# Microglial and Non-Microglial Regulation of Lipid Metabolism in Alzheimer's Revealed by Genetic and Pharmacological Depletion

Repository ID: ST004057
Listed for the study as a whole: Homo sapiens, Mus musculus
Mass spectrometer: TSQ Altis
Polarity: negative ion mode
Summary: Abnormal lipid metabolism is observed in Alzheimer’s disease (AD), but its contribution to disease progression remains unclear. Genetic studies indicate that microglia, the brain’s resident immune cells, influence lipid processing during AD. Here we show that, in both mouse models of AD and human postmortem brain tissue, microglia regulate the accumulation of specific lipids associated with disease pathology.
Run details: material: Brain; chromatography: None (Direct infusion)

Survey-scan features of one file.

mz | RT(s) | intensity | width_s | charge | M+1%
637.0 | 14 | 6.1e4 | 9 | - | -
647.5 | 14 | 5.7e4 | 11 | - | -
652.1 | 14 | 5.4e4 | 14 | - | -
936.6 | 14 | 5.4e4 | 12 | - | -
655.1 | 14 | 5.0e4 | 13 | - | -
943.5 | 14 | 4.7e4 | 11 | - | -
666.3 | 14 | 4.6e4 | 11 | - | -
992.6 | 14 | 4.5e4 | 10 | 1 | 97
983.4 | 14 | 3.7e4 | 5 | 1 | 93
913.2 | 14 | 3.5e4 | 7 | 1 | 83
922.9 | 14 | 2.9e4 | 4 | - | -
815.5 | 15 | 8.3e4 | 10 | - | -
699.5 | 15 | 8.0e4 | 14 | - | -
711.3 | 15 | 7.7e4 | 21 | - | -
864.0 | 15 | 7.5e4 | 6 | - | -
785.8 | 15 | 5.7e4 | 10 | - | -
940.7 | 15 | 5.3e4 | 4 | - | -
828.9 | 15 | 5.2e4 | 13 | - | -
966.9 | 15 | 5.0e4 | 6 | - | -
998.4 | 15 | 4.5e4 | 16 | - | -
965.9 | 15 | 4.3e4 | 10 | - | -
923.5 | 15 | 3.8e4 | 16 | - | -
676.0 | 16 | 9.2e4 | 5 | - | -
799.5 | 16 | 8.7e4 | 42 | - | -
895.4 | 16 | 6.4e4 | 20 | - | -
910.5 | 16 | 6.3e4 | 11 | - | -
908.8 | 16 | 5.3e4 | 5 | - | -
944.4 | 16 | 5.2e4 | 21 | - | -
626.2 | 16 | 5.1e4 | 13 | - | -
897.5 | 16 | 4.7e4 | 14 | - | -
671.9 | 16 | 4.7e4 | 12 | - | -
917.7 | 16 | 4.2e4 | 10 | - | -
689.5 | 17 | 9.2e4 | 19 | - | -
674.4 | 17 | 6.8e4 | 13 | - | -
827.2 | 17 | 6.0e4 | 16 | - | -
637.8 | 17 | 5.5e4 | 37 | - | -
979.7 | 17 | 5.3e4 | 6 | - | -
920.4 | 17 | 5.2e4 | 12 | - | -
963.2 | 17 | 5.2e4 | 6 | - | -
943.7 | 17 | 5.1e4 | 20 | - | -
